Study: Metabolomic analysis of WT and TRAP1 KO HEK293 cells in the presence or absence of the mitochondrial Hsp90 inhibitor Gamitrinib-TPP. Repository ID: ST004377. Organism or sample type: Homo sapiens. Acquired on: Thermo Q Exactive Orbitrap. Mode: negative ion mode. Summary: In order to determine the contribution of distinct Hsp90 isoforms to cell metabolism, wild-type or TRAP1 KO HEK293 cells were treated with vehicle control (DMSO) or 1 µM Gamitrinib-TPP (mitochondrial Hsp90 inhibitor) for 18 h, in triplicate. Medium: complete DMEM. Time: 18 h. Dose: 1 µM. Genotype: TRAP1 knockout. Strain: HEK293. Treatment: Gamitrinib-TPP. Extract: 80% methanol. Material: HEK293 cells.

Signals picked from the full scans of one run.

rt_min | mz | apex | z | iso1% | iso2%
8.80 | 287.987 | 2.7e4 | - | - | -
8.82 | 105.019 | 1.8e5 | - | - | -
8.82 | 352.050 | 3.7e4 | - | - | -
8.82 | 162.031 | 2.7e4 | - | - | -
8.82 | 412.001 | 2.5e4 | - | - | -
8.85 | 212.018 | 6.8e4 | - | - | -
8.85 | 396.026 | 4.7e4 | - | - | -
8.85 | 237.092 | 3.9e4 | - | - | -
8.85 | 303.997 | 3.8e4 | - | - | -
8.85 | 379.978 | 3.1e4 | - | - | -
8.85 | 253.050 | 3.0e4 | - | - | -
8.85 | 212.999 | 2.6e4 | - | - | -
8.87 | 278.125 | 4.7e4 | - | - | -
8.87 | 91.004 | 2.5e4 | - | - | -
8.89 | 128.005 | 3.8e4 | - | - | -
8.91 | 297.070 | 8.1e4 | - | - | -
8.93 | 183.103 | 2.3e4 | - | - | -
8.96 | 529.037 | 2.3e4 | - | - | -
8.98 | 463.012 | 7.0e4 | - | - | -
8.98 | 185.057 | 3.7e4 | - | - | -
9.00 | 187.072 | 2.3e5 | 1 | 9 | -
9.00 | 285.026 | 2.3e4 | - | - | -
9.00 | 144.040 | 2.2e4 | - | - | -
9.02 | 299.006 | 1.9e5 | - | - | -
9.02 | 144.030 | 1.5e5 | - | - | -
9.02 | 141.012 | 8.1e4 | - | - | -
9.02 | 141.025 | 4.0e4 | - | - | -
9.04 | 381.009 | 1.2e5 | - | - | -
9.04 | 146.039 | 4.8e4 | - | - | -
9.04 | 236.992 | 4.7e4 | - | - | -
9.04 | 137.991 | 3.5e4 | - | - | -
9.04 | 243.055 | 3.4e4 | - | - | -
9.04 | 545.015 | 3.3e4 | - | - | -
9.04 | 235.020 | 2.8e4 | - | - | -
9.07 | 180.034 | 1.1e5 | - | - | -
9.07 | 392.055 | 3.2e4 | - | - | -
9.07 | 140.973 | 2.9e4 | - | - | -
9.09 | 231.023 | 1.1e5 | - | - | -
9.09 | 261.059 | 8.7e4 | - | - | -
9.09 | 239.077 | 8.2e4 | - | - | -
9.09 | 174.992 | 8.0e4 | - | - | -
9.09 | 250.031 | 4.1e4 | - | - | -
9.09 | 256.996 | 3.0e4 | - | - | -
9.09 | 332.034 | 2.4e4 | - | - | -
9.11 | 143.035 | 2.5e5 | - | - | -
9.11 | 71.014 | 1.7e5 | - | - | -
9.11 | 146.052 | 6.9e4 | - | - | -
9.11 | 192.959 | 3.5e4 | - | - | -
9.13 | 220.119 | 2.3e5 | 1 | 11 | -
9.13 | 203.023 | 1.0e5 | - | - | -
9.13 | 153.017 | 9.5e4 | - | - | -
9.13 | 124.004 | 9.2e4 | - | - | -
9.13 | 168.028 | 7.6e4 | - | - | -
9.13 | 310.052 | 7.0e4 | - | - | -
9.13 | 315.081 | 5.8e4 | - | - | -
9.13 | 171.027 | 4.8e4 | - | - | -
9.13 | 155.010 | 3.5e4 | - | - | -
9.13 | 302.122 | 2.7e4 | - | - | -
9.13 | 199.073 | 2.5e4 | - | - | -
9.15 | 74.025 | 2.4e5 | - | - | -
9.15 | 232.083 | 9.9e4 | - | - | -
9.15 | 349.102 | 7.1e4 | - | - | -
9.15 | 149.045 | 6.2e4 | - | - | -
9.15 | 204.004 | 5.9e4 | - | - | -
9.15 | 282.034 | 4.7e4 | - | - | -
9.15 | 464.032 | 2.8e4 | - | - | -
9.17 | 161.046 | 2.5e5 | 1 | 9 | 22
9.17 | 320.011 | 1.6e5 | - | - | -
9.17 | 105.019 | 1.4e5 | - | - | -
9.17 | 263.073 | 1.0e5 | - | - | -
9.17 | 367.105 | 7.0e4 | - | - | -
9.17 | 104.035 | 5.9e4 | - | - | -
9.17 | 147.043 | 5.3e4 | - | - | -
9.17 | 187.010 | 5.0e4 | - | - | -
9.17 | 324.044 | 3.4e4 | - | - | -
9.17 | 431.105 | 3.2e4 | - | - | -
9.17 | 84.045 | 2.9e4 | - | - | -
9.17 | 244.985 | 2.7e4 | - | - | -
9.17 | 404.081 | 2.2e4 | - | - | -
9.19 | 360.130 | 2.7e5 | 1 | 19 | -
9.19 | 203.067 | 7.1e4 | - | - | -
9.19 | 360.047 | 6.0e4 | - | - | -
9.19 | 361.007 | 4.6e4 | - | - | -
9.19 | 343.062 | 3.8e4 | - | - | -
9.19 | 146.000 | 2.8e4 | - | - | -
9.19 | 114.028 | 2.5e4 | - | - | -
9.19 | 202.030 | 2.4e4 | - | - | -
9.19 | 183.027 | 2.4e4 | - | - | -
9.21 | 405.105 | 1.0e5 | - | - | -
9.21 | 202.049 | 7.6e4 | - | - | -
9.21 | 265.044 | 5.1e4 | - | - | -
9.21 | 420.059 | 4.6e4 | - | - | -
9.21 | 182.071 | 3.8e4 | - | - | -
9.21 | 508.080 | 3.6e4 | - | - | -
9.21 | 338.056 | 3.5e4 | - | - | -
9.21 | 530.061 | 3.1e4 | - | - | -
9.21 | 115.023 | 2.9e4 | - | - | -
9.21 | 502.062 | 2.6e4 | - | - | -
9.21 | 148.015 | 2.5e4 | - | - | -
9.21 | 225.062 | 2.4e4 | - | - | -
9.21 | 150.056 | 2.3e4 | - | - | -
9.23 | 383.123 | 1.6e5 | 1 | 25 | -
9.23 | 366.055 | 1.3e5 | 1 | 15 | -
9.23 | 276.055 | 8.2e4 | - | - | -
9.23 | 176.002 | 5.4e4 | - | - | -
9.23 | 256.094 | 5.2e4 | - | - | -
9.23 | 382.029 | 5.0e4 | - | - | -
9.23 | 248.054 | 4.9e4 | - | - | -
9.23 | 142.026 | 4.2e4 | - | - | -
9.23 | 140.010 | 3.2e4 | - | - | -
9.23 | 421.079 | 3.2e4 | - | - | -
9.23 | 487.108 | 3.1e4 | - | - | -
9.23 | 322.078 | 2.9e4 | - | - | -
9.23 | 399.096 | 2.7e4 | - | - | -
9.23 | 133.052 | 2.6e4 | - | - | -
9.23 | 217.036 | 2.4e4 | - | - | -
9.26 | 284.052 | 1.4e5 | - | - | -
9.26 | 124.991 | 9.4e4 | - | - | -
9.26 | 238.025 | 9.2e4 | - | - | -
9.26 | 278.044 | 9.1e4 | - | - | -
9.26 | 448.058 | 7.2e4 | - | - | -
9.26 | 300.026 | 4.4e4 | - | - | -
9.26 | 320.028 | 3.6e4 | - | - | -
9.26 | 442.050 | 2.4e4 | - | - | -
9.26 | 169.051 | 2.3e4 | - | - | -
9.28 | 189.041 | 1.6e5 | - | - | -
9.28 | 135.045 | 1.0e5 | - | - | -
9.28 | 426.076 | 9.7e4 | - | - | -
9.28 | 202.988 | 8.0e4 | - | - | -
9.28 | 240.022 | 2.8e4 | - | - | -
9.30 | 354.032 | 5.4e4 | - | - | -
9.30 | 171.078 | 2.9e4 | - | - | -
9.32 | 141.013 | 8.0e4 | - | - | -
9.32 | 91.004 | 2.2e4 | - | - | -
9.34 | 114.031 | 5.0e4 | - | - | -
9.34 | 142.975 | 4.3e4 | - | - | -
9.36 | 239.040 | 8.4e4 | - | - | -
9.36 | 321.043 | 4.4e4 | - | - | -
9.36 | 220.996 | 3.1e4 | - | - | -
9.36 | 529.038 | 2.5e4 | - | - | -
9.39 | 233.078 | 2.5e4 | - | - | -
9.39 | 175.072 | 2.5e4 | - | - | -
9.41 | 270.935 | 2.8e4 | - | - | -
9.43 | 97.004 | 2.6e4 | - | - | -
9.45 | 174.962 | 4.6e4 | - | - | -
9.45 | 276.932 | 2.7e4 | - | - | -
9.47 | 210.932 | 2.8e5 | - | - | -
9.47 | 246.981 | 2.2e5 | - | - | -
9.47 | 135.045 | 1.1e5 | - | - | -
9.47 | 285.046 | 6.6e4 | - | - | -
9.47 | 168.078 | 6.0e4 | - | - | -
9.47 | 236.953 | 3.5e4 | - | - | -
9.47 | 352.946 | 2.9e4 | - | - | -
9.47 | 248.973 | 2.7e4 | - | - | -
9.47 | 159.041 | 2.5e4 | - | - | -
9.47 | 128.040 | 2.2e4 | - | - | -
9.50 | 192.034 | 1.3e5 | - | - | -
9.50 | 195.906 | 4.1e4 | - | - | -
9.50 | 220.049 | 2.9e4 | - | - | -
9.50 | 338.999 | 2.7e4 | - | - | -
9.50 | 227.077 | 2.5e4 | - | - | -
9.50 | 183.103 | 2.4e4 | - | - | -
9.52 | 115.023 | 3.1e4 | - | - | -
9.52 | 270.942 | 2.5e4 | - | - | -
9.52 | 117.929 | 2.2e4 | - | - | -
9.52 | 522.886 | 2.2e4 | - | - | -
9.54 | 244.067 | 1.9e5 | - | - | -
9.54 | 254.961 | 1.5e5 | - | - | -
9.54 | 234.976 | 6.1e4 | - | - | -
9.54 | 344.958 | 5.4e4 | - | - | -
9.54 | 368.977 | 5.1e4 | - | - | -
9.54 | 278.987 | 4.9e4 | - | - | -
9.54 | 336.899 | 4.6e4 | - | - | -
9.54 | 323.096 | 3.4e4 | - | - | -
9.54 | 274.037 | 2.7e4 | - | - | -
9.56 | 241.093 | 1.3e5 | - | - | -
9.56 | 102.056 | 8.7e4 | - | - | -
9.56 | 262.955 | 8.4e4 | - | - | -
9.56 | 173.057 | 7.0e4 | - | - | -
9.56 | 336.964 | 5.6e4 | - | - | -
9.56 | 233.924 | 4.6e4 | - | - | -
9.56 | 272.883 | 3.4e4 | - | - | -
9.56 | 178.072 | 2.8e4 | - | - | -
9.56 | 292.892 | 2.7e4 | - | - | -
9.56 | 421.002 | 2.6e4 | - | - | -
9.56 | 132.954 | 2.3e4 | - | - | -
9.59 | 286.912 | 1.4e5 | - | - | -
9.59 | 292.946 | 7.2e4 | - | - | -
9.59 | 209.934 | 7.1e4 | - | - | -
9.59 | 142.996 | 5.7e4 | - | - | -
9.59 | 214.049 | 4.5e4 | - | - | -
9.59 | 218.963 | 4.3e4 | - | - | -
9.59 | 340.924 | 3.5e4 | - | - | -
9.59 | 234.922 | 3.0e4 | - | - | -
9.59 | 246.110 | 2.9e4 | - | - | -
9.59 | 89.027 | 2.8e4 | - | - | -
9.59 | 214.969 | 2.5e4 | - | - | -
9.61 | 154.947 | 2.5e5 | - | - | -
9.61 | 181.010 | 1.7e5 | - | - | -
9.61 | 143.991 | 1.4e5 | - | - | -
